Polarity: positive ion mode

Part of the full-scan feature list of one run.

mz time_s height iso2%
144.992 544 5.1e0 -
101.508 544 4.1e0 -
253.921 544 4.1e0 -
121.070 544 2.7e1 -
466.227 545 2.6e1 -
139.991 546 2.0e1 -
165.994 546 4.1e0 -
102.126 546 3.0e0 -
127.966 546 3.0e0 -
139.026 546 2.0e0 -
170.979 546 6.1e0 -
491.115 546 2.0e0 -
167.979 546 2.0e0 -
236.958 547 5.1e0 -
406.225 547 3.0e0 -
146.982 547 4.1e0 -
101.013 548 4.1e0 -
159.964 548 1.4e1 -
137.992 548 5.1e0 -
169.977 549 1.9e1 -
486.105 549 1.3e1 -
223.989 549 5.1e0 -
110.519 549 5.1e0 -
156.971 550 8.9e0 -
165.987 550 8.1e0 -
158.002 551 1.4e1 -
419.233 551 2.5e1 -
410.175 552 1.2e1 -
102.092 552 7.1e0 -
400.201 552 3.0e0 -
114.970 553 1.3e1 -
100.019 553 7.2e0 -
105.072 554 3.6e1 -
115.967 554 2.1e1 -
242.893 554 7.1e0 -
139.990 555 2.2e1 -
102.035 555 7.1e0 -
110.520 555 5.3e0 -
113.014 556 7.1e0 -
102.008 556 4.1e0 -
187.953 556 4.1e0 -
139.986 557 1.9e1 -
184.986 557 1.4e1 -
100.072 557 4.1e0 -
182.201 557 5.1e0 -
110.019 558 2.8e1 -
153.013 558 6.1e0 -
112.519 558 1.0e1 -
199.979 558 8.1e0 -
111.521 559 2.5e1 -
113.018 560 1.1e1 -
145.931 560 9.1e0 -
137.985 560 5.9e0 -
171.146 560 4.1e0 -
111.525 560 1.8e1 -
139.021 560 5.1e0 -
127.965 560 5.1e0 -
101.012 560 4.1e0 -
258.901 561 1.0e1 -
117.938 562 4.1e0 -
200.001 562 4.1e0 -
169.981 563 1.5e1 -
101.077 563 4.1e0 -
130.009 563 1.1e1 -
113.015 564 1.0e1 -
100.011 564 7.1e0 -
126.962 564 5.1e0 -
130.014 565 9.1e0 -
236.952 565 7.0e0 -
147.963 565 9.7e0 -
149.027 565 3.0e0 -
111.521 567 1.7e1 -
101.081 567 7.2e0 -
100.512 568 2.9e1 -
102.099 568 7.1e0 -
387.176 568 5.1e0 -
171.996 569 1.6e1 -
187.959 570 7.1e0 -
169.985 570 1.5e1 -
110.523 570 8.1e0 -
241.892 571 2.0e1 -
158.008 571 1.7e1 -
112.518 571 1.1e1 -
117.967 571 1.0e1 -
101.509 571 4.1e0 -
102.010 571 7.1e0 -
213.873 571 2.0e0 -
102.091 572 5.1e0 -
153.988 573 7.4e0 -
155.983 573 5.1e0 -
304.878 573 2.0e0 -
113.020 574 1.1e1 -
258.885 574 1.1e1 -
111.984 575 2.0e1 -
139.993 575 2.0e1 -
111.524 576 1.6e1 -
154.998 576 1.4e1 -
171.995 576 1.1e1 -
275.209 576 5.1e0 -
241.887 576 1.8e1 -
143.963 577 1.4e1 -
112.966 577 1.1e1 -
182.989 578 1.5e1 -
117.967 579 9.1e0 -
147.974 580 7.1e0 -
110.520 580 7.1e0 -
146.979 580 3.9e0 -
100.010 581 4.1e0 -
116.976 581 2.0e0 -
243.887 581 9.9e0 -
111.524 582 1.9e1 -
139.988 583 2.1e1 -
169.984 583 1.7e1 -
117.963 583 1.1e1 -
101.510 583 5.1e0 -
110.020 584 3.3e1 -
101.004 584 4.1e0 -
115.967 584 2.2e1 -
154.991 584 1.5e1 -
113.020 584 1.3e1 -
113.017 585 1.5e1 -
127.968 585 3.0e0 -
194.116 585 2.0e0 -
117.937 586 9.0e0 -
147.977 586 8.1e0 -
101.072 586 6.1e0 -
171.995 586 1.6e1 -
157.998 586 1.2e1 -
115.964 587 1.8e1 -
241.887 587 1.4e1 -
140.996 588 1.4e1 -
111.986 588 2.1e1 -
167.988 588 6.1e0 -
139.992 589 2.5e1 -
129.956 589 2.0e0 -
114.971 590 1.1e1 -
145.929 590 7.5e0 -
102.128 590 5.1e0 -
110.521 590 4.1e0 -
142.960 590 6.1e0 -
183.085 591 9.1e0 -
100.011 591 9.1e0 -
184.986 592 2.1e1 -
169.986 592 1.1e1 -
101.074 592 7.1e0 -
163.983 592 4.1e0 -
112.518 593 1.1e1 -
124.964 593 4.1e0 -
130.014 594 1.0e1 -
200.001 594 6.1e0 -
111.120 594 3.0e0 -
146.985 594 3.0e0 -
143.963 595 1.7e1 -
112.962 596 1.4e1 -
275.885 596 6.1e0 -
159.966 596 9.1e0 -
446.258 597 1.0e1 -
165.992 597 7.1e0 -
242.888 597 4.1e0 -
262.867 597 3.0e0 -
112.730 597 3.0e0 -
241.894 597 1.9e1 -
169.977 598 8.8e0 -
460.275 598 1.5e1 -
149.957 598 5.1e0 -
415.215 599 2.6e1 -
303.889 599 1.0e1 -
101.508 599 4.8e0 -
184.992 600 2.0e1 -
156.966 600 1.4e1 -
140.992 600 7.9e0 -
101.971 600 3.5e0 -
155.976 600 3.0e0 -
415.219 601 2.1e1 -
100.013 601 9.1e0 -
140.962 601 7.1e0 -
137.988 601 4.9e0 -
124.961 601 7.4e0 -
100.511 602 2.8e1 -
111.741 602 3.0e0 -
158.005 602 1.8e1 -
182.980 602 1.6e1 -
111.521 602 1.4e1 -
139.990 603 2.0e1 -
143.957 603 1.5e1 -
133.943 603 2.0e0 -
112.519 603 1.1e1 -
101.507 603 4.3e0 -
139.993 604 2.4e1 -
115.970 604 2.1e1 -
184.989 604 1.7e1 -
159.962 604 1.3e1 -
147.973 605 5.1e0 -
171.151 606 4.1e0 -
149.949 606 4.1e0 -
201.010 607 9.1e0 -
139.469 607 2.0e0 -
111.983 607 1.6e1 -
273.182 607 4.1e0 -
241.887 608 1.8e1 -
